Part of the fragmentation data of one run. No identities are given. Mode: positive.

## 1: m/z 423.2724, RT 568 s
83.088:8 127.077:4 224.060:5 229.141:11 236.077:4 265.003:4 270.918:4 301.916:5 307.195:4 320.883:8 356.921:5 363.213:5 363.244:5 379.849:5 383.249:4 389.822:4 397.481:5 398.046:4 401.810:6 421.253:12 421.307:4 423.276:100

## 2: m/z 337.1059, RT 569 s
81.069:9 84.046:12 90.970:9 100.989:11 125.130:11 145.096:10 201.990:11 231.931:13 233.924:13 235.203:9 292.898:11 293.845:11 308.912:11 312.111:11 312.385:13 312.986:12 317.202:12 326.932:11 328.182:12 332.835:9 335.256:11 337.106:100

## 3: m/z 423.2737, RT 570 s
100.111:14 108.090:12 127.038:14 128.953:15 147.119:12 201.008:12 227.128:12 231.145:12 267.927:12 285.935:15 335.168:14 349.339:13 351.020:12 374.771:13 380.062:12 388.859:20 393.267:15 402.455:21 403.796:15 419.198:16 421.254:43 423.274:100

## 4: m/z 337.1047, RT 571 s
111.114:15 123.095:10 141.998:13 144.990:9 173.013:9 175.011:10 181.049:11 211.028:14 215.027:9 229.082:15 239.020:9 257.069:9 268.066:12 273.875:9 290.889:15 308.903:14 312.846:9 312.949:17 314.918:16 333.151:9 335.148:14 337.105:100

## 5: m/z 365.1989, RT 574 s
89.059:5 145.014:6 181.062:4 193.089:6 197.226:5 214.905:6 226.955:5 245.902:7 257.985:4 296.833:5 305.856:5 319.199:8 320.195:8 320.261:6 327.924:7 337.164:12 337.206:100 338.210:12 341.934:4 347.319:10 355.214:19 362.875:4

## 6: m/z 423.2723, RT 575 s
127.077:10 137.059:7 139.146:7 165.126:11 183.133:6 193.123:11 214.149:11 226.945:7 229.138:9 239.200:7 283.182:6 299.904:8 325.299:6 333.843:9 363.206:7 363.251:12 363.352:6 368.888:8 390.989:7 400.970:9 421.253:7 423.270:100

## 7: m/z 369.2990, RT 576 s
155.075:6 229.889:11 253.196:8 268.999:5 275.891:8 282.864:9 287.225:12 310.877:8 315.891:6 320.367:8 321.158:9 327.158:8 327.892:7 331.055:9 332.388:7 334.682:7 338.890:6 345.065:6 346.967:5 348.910:7 349.902:9 369.299:100

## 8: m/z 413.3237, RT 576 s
121.096:10 143.995:12 157.996:14 191.107:11 209.108:9 280.841:10 290.894:10 300.908:8 330.851:10 332.882:12 348.042:9 352.342:11 353.294:11 355.353:9 371.029:12 387.838:11 388.840:14 391.053:9 392.868:12 395.326:11 411.304:10 413.326:100

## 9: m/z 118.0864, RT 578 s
116.976:10 117.961:12 118.086:100

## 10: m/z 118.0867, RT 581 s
116.974:20 117.962:9 118.087:100 118.118:6

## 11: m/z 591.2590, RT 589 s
333.909:2 390.351:2 416.198:2 430.213:2 444.224:3 453.791:2 459.241:5 460.211:2 461.213:2 474.228:5 487.246:9 488.255:6 489.259:2 503.244:2 504.256:2 518.245:2 531.240:8 532.251:5 533.248:5 533.386:3 589.251:2 591.263:100

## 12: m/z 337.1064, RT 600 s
139.007:10 160.035:7 172.885:7 178.017:8 185.164:7 194.946:9 203.022:8 221.033:13 232.923:12 241.220:36 243.050:7 248.885:9 261.020:10 261.063:11 289.897:9 296.913:12 308.912:8 309.144:12 331.176:8 331.210:10 332.913:11 335.182:100

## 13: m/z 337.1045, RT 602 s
80.947:8 109.101:9 150.025:8 162.911:10 178.161:9 203.017:9 221.035:15 241.213:33 259.096:10 280.089:8 294.237:16 295.176:14 303.237:21 303.751:13 313.206:32 314.210:11 331.181:14 331.219:100 332.219:14 335.174:35 335.226:78 337.108:89

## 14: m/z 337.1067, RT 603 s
159.039:9 165.052:8 196.129:12 207.010:9 221.035:14 261.062:12 262.081:14 295.195:15 303.244:9 312.243:11 313.200:10 316.668:11 317.879:9 327.183:9 329.870:10 331.176:9 331.216:88 332.216:11 335.120:13 335.182:64 335.224:100 337.104:85

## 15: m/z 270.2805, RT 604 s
125.093:10 144.994:7 189.062:9 227.935:6 243.002:6 246.131:11 248.978:9 255.058:9 260.062:11 267.954:6 270.282:100

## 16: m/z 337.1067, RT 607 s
140.066:12 150.117:8 165.095:9 167.180:11 209.047:12 233.059:10 252.903:11 295.163:15 298.887:14 303.923:9 308.907:18 313.249:12 314.214:16 324.288:10 324.678:12 328.863:11 331.920:8 332.811:13 333.249:10 335.272:10 335.295:11 337.106:100

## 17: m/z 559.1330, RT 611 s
135.116:7 207.910:9 232.980:7 299.266:16 333.042:9 333.236:9 341.241:11 357.017:8 371.103:8 378.282:11 418.789:8 433.813:9 441.140:8 442.179:14 498.183:8 507.494:10 515.202:11 516.099:9 516.184:8 519.021:8 521.648:10 559.129:100

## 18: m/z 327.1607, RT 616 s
81.061:12 141.059:14 175.081:17 189.025:13 197.018:14 220.906:11 225.058:33 229.049:14 239.074:22 241.048:25 241.085:12 255.067:14 261.897:36 263.911:28 271.107:15 272.218:13 293.995:12 297.113:15 308.893:14 311.294:13 325.183:15 327.163:100

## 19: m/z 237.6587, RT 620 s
80.946:9 85.066:10 99.114:8 113.137:13 123.116:10 124.123:9 130.990:12 149.011:12 155.976:9 167.023:27 172.026:7 173.101:9 191.998:8 200.046:7 210.926:12 216.021:11 217.157:24 217.762:9 217.843:12 226.151:100 227.275:9 233.944:21

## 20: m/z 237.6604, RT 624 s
85.101:8 98.975:8 109.093:8 123.119:8 130.980:10 131.001:19 133.977:6 149.014:32 167.023:19 176.110:6 208.138:8 210.882:6 217.147:57 217.243:10 224.784:4 225.823:6 226.110:10 226.152:100 226.852:4 228.948:7 236.099:7 236.137:6

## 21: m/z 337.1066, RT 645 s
80.947:11 125.096:14 137.057:10 140.068:15 163.115:8 193.104:8 211.900:7 224.894:10 225.994:8 251.044:5 258.897:7 270.893:9 283.052:10 289.886:11 292.889:9 297.861:6 303.064:13 312.848:11 319.290:13 329.890:16 337.107:100

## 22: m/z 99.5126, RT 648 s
88.008:28 88.023:54 97.009:100 98.009:57

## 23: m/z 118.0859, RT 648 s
76.939:3 118.087:100

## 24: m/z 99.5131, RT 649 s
74.931:27 92.946:18 97.012:100 97.029:31

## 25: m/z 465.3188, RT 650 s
90.976:6 101.058:4 159.026:4 159.083:8 165.093:3 177.010:6 210.932:5 254.768:4 256.845:6 260.907:4 333.798:3 392.336:4 400.710:4 414.310:6 419.945:4 421.318:4 432.688:4 442.178:4 448.308:3 461.286:7 463.309:42 465.315:100

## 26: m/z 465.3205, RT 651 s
213.069:6 239.935:11 258.927:6 339.265:7 342.882:8 348.869:6 370.874:9 387.252:7 396.824:10 402.115:12 404.779:6 404.976:6 407.181:7 421.984:7 435.748:6 438.825:8 439.842:10 439.967:9 444.242:12 448.993:13 463.306:24 465.319:100

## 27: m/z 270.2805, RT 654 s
130.065:6 135.003:8 148.084:7 186.892:13 223.147:12 229.103:8 236.184:11 258.833:8 263.927:4 265.151:6 270.284:100

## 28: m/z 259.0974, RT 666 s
135.049:6 143.089:4 161.058:7 165.159:6 187.078:7 189.047:5 198.918:6 199.071:5 200.086:5 203.031:4 205.047:8 217.047:7 227.075:5 229.050:27 229.078:5 235.903:7 237.896:7 243.074:8 244.084:6 252.958:7 253.908:14 259.099:100

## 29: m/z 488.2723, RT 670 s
93.071:6 96.086:4 127.042:5 145.050:4 156.037:3 163.062:4 201.074:4 228.052:5 233.031:4 245.111:4 317.180:22 318.186:6 335.187:39 335.287:6 336.178:4 346.211:4 349.156:21 349.660:10 353.196:5 477.261:3 485.402:4 488.274:100

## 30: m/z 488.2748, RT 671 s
85.031:5 93.073:5 103.037:4 164.995:4 181.087:4 200.046:7 207.017:4 221.028:4 239.097:4 243.137:4 245.061:4 279.050:8 317.178:26 332.355:5 335.189:42 335.271:5 336.193:10 349.160:16 349.664:9 358.166:4 412.970:4 488.271:100

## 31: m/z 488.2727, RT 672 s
127.042:10 130.056:5 133.978:5 159.002:5 165.133:5 303.083:7 309.055:6 310.913:7 314.297:6 317.178:21 318.184:7 327.902:5 335.199:12 336.198:10 349.168:6 349.665:7 352.009:5 354.224:6 358.164:6 462.667:7 479.307:7 488.272:100

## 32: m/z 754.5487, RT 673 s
148.018:1 184.075:8 185.078:1 190.974:2 200.028:1 203.059:1 214.020:1 285.066:1 320.249:1 380.327:1 500.314:1 502.327:1 525.262:1 545.685:2 574.514:1 632.587:1 672.605:2 709.508:1 713.964:1 751.523:1 752.036:1 754.546:100

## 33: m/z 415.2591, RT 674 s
131.000:12 174.903:11 193.001:16 217.198:12 284.168:13 286.055:12 356.146:11 359.346:14 383.820:14 385.746:12 392.307:14 393.267:15 393.479:19 394.746:69 395.263:11 395.746:31 396.249:19 398.229:12 403.750:100 404.253:18 404.745:17 405.250:14

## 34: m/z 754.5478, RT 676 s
162.908:6 179.166:4 184.075:54 185.073:4 225.196:4 226.954:4 275.011:4 350.100:4 399.764:6 401.361:4 452.930:6 480.048:7 538.716:4 560.520:6 565.591:4 576.657:4 583.008:4 591.146:4 681.564:6 710.928:5 711.961:5 754.544:100

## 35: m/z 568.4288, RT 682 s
105.070:11 109.072:13 130.159:13 135.079:12 135.115:26 138.102:10 145.096:18 169.099:19 183.120:17 185.136:11 197.132:16 200.152:16 211.157:19 223.116:11 225.170:10 229.083:11 297.225:14 430.332:11 431.309:10 476.368:24 477.374:20 568.437:100

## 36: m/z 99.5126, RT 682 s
89.004:17 97.010:100

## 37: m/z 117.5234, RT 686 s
76.933:67 94.943:100 101.059:76

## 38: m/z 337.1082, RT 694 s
93.068:10 97.100:8 116.980:13 212.199:8 216.133:8 254.233:6 254.990:11 270.844:10 271.832:5 276.151:10 284.287:8 290.878:8 291.856:10 291.876:12 303.307:7 311.873:20 326.903:12 337.106:100

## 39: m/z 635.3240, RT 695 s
140.930:2 378.787:2 417.706:2 418.172:3 433.230:2 448.225:3 460.218:3 461.250:6 473.228:3 506.225:2 519.237:4 533.250:3 534.243:2 535.263:4 536.200:2 561.284:23 562.295:5 563.311:13 564.306:7 574.923:2 607.293:4 635.324:100

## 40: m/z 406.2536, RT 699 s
85.024:12 87.042:10 127.041:14 147.049:11 150.981:11 161.005:12 172.004:11 197.051:12 232.041:9 284.174:13 322.845:12 357.903:10 384.740:19 385.747:61 386.246:40 386.738:14 388.261:10 394.745:100 395.244:25 395.746:48 396.238:10 406.252:18

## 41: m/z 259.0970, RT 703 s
173.064:7 189.053:9 199.071:7 201.058:9 202.002:5 203.077:5 205.047:14 213.058:9 217.037:8 217.057:12 217.088:7 218.072:8 226.059:6 227.077:22 229.053:29 230.057:11 230.878:7 235.887:5 238.889:11 243.070:8 244.072:11 259.099:100

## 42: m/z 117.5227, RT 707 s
76.934:97 112.955:100

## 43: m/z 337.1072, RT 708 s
111.119:11 144.067:11 149.099:12 161.978:13 167.923:5 207.216:11 236.868:10 270.881:16 288.892:8 292.836:9 322.321:6 328.117:12 330.880:5 337.109:100

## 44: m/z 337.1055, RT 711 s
81.070:9 157.086:10 168.863:9 172.996:12 200.893:13 209.162:16 226.886:13 235.289:11 272.882:5 279.151:9 283.292:13 299.132:9 311.880:10 321.306:14 325.743:12 337.104:100

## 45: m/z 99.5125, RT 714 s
84.945:20 86.504:22 97.010:100 99.513:49

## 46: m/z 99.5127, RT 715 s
76.934:21 88.000:33 89.002:28 97.009:100 98.007:32

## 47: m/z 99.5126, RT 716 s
88.005:43 88.996:35 90.008:24 97.010:100

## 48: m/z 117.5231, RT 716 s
75.052:56 76.940:47 94.943:100 112.967:49

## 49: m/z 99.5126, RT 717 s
97.009:90 97.508:27 99.513:100

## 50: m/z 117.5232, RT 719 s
76.920:100 105.025:95 115.962:100

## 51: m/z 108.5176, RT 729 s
95.511:37 98.012:39 98.518:70 99.516:55 108.517:100

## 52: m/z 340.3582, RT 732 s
79.056:3 81.068:3 121.954:4 132.986:3 162.100:3 181.145:3 265.237:2 270.699:8 273.119:4 282.080:3 295.111:4 328.815:4 329.766:5 338.340:4 340.359:100

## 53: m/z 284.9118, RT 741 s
115.965:18 192.875:23 213.880:15 215.882:14 216.908:11 222.872:16 233.880:15 233.907:25 235.889:12 237.905:15 243.888:35 249.877:10 251.917:14 253.911:10 256.890:14 261.894:100 262.896:22 263.892:28 277.911:13 279.902:81 283.095:14 283.276:16

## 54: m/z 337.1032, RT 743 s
109.100:6 186.122:5 190.898:8 216.018:5 256.111:11 256.897:11 288.862:8 296.011:9 296.311:6 297.888:10 306.876:16 308.869:6 313.877:9 314.875:8 315.984:8 325.089:7 335.154:7 337.108:100

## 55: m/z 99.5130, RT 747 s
78.999:17 88.002:47 91.996:24 92.943:10 96.936:8 97.010:100

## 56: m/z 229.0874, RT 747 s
79.056:6 116.953:5 141.984:4 145.954:4 147.952:7 163.045:6 163.967:15 169.102:4 173.062:4 175.037:32 181.980:10 183.086:9 184.880:4 184.892:6 186.983:4 187.038:4 199.039:5 200.967:5 213.053:6 214.059:4 227.065:4 229.088:100

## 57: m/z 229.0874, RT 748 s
90.979:4 102.095:7 119.975:3 131.047:4 132.989:5 142.988:3 144.065:3 159.045:9 163.965:4 164.958:3 175.039:15 176.045:3 183.977:6 184.888:2 186.028:4 186.976:15 190.091:4 200.046:3 201.061:3 213.034:4 213.072:6 229.089:100

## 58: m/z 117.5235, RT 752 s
88.004:48 92.945:40 94.943:100

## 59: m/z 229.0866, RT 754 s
119.975:4 121.971:10 145.070:7 145.956:6 149.082:4 155.084:6 159.045:5 163.971:5 175.025:11 175.995:6 181.973:9 186.985:12 187.028:4 188.910:6 190.899:7 201.052:5 211.074:8 211.132:7 213.047:11 214.066:7 227.074:5 229.088:100

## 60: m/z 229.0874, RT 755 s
86.097:5 119.051:7 130.060:6 131.047:5 142.987:4 153.161:3 159.049:7 159.093:6 163.968:5 166.061:8 174.127:8 182.894:5 185.062:8 186.973:5 187.062:6 187.105:7 188.078:5 199.041:6 201.088:5 202.069:5 213.062:11 229.085:100

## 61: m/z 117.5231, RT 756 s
74.936:100 95.942:47 104.933:61

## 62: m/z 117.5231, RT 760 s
94.944:72 95.014:100

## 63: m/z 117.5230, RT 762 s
85.946:70 94.943:56 98.948:67 100.957:96 115.968:100

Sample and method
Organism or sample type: Citrus sinensis
Instrument: maXis 4G
Preparation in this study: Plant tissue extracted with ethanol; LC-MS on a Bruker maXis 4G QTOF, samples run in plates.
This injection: genotype: rootstock: Swingle; material: Budwood; strain: Hamlin; hlb disease rating: 3
Project: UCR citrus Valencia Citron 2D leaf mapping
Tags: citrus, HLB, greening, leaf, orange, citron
